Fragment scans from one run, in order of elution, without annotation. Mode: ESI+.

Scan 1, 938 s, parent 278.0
strong (>30%): 276.1 278.1

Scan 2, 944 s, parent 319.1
strong (>30%): 319.0
medium (5-30%): 317.0

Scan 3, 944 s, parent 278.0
strong (>30%): 276.0 278.0 278.2

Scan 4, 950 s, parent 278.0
strong (>30%): 276.1 278.0
medium (5-30%): 278.2

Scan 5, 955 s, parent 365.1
strong (>30%): 363.4 365.1
medium (5-30%): 362.9 363.1

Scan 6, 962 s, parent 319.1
strong (>30%): 319.0
medium (5-30%): 319.2
weak (<5%): 317.1

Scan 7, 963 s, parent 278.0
strong (>30%): 276.0 278.0

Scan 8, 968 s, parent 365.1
strong (>30%): 365.1
medium (5-30%): 365.3
weak (<5%): 363.2

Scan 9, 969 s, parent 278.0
strong (>30%): 278.0
medium (5-30%): 276.0

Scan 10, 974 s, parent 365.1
strong (>30%): 365.1
medium (5-30%): 363.2 364.9

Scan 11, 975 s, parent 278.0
strong (>30%): 278.0
weak (<5%): 276.3

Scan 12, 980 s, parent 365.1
strong (>30%): 364.9 365.1
medium (5-30%): 362.9 363.2

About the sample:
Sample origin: Heteropterys umbellata
Instrument: Amazon SL (Bruker Daltonics amaZon series)
Sample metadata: extract: 80% ethanol; material: leaves; method: LC-MS/MS MRM positive mode, ion trap
Data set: Quantification and validation (MRM) of analysis - compounds isolated from Heteropterys umbellata (Malpighiaceae)
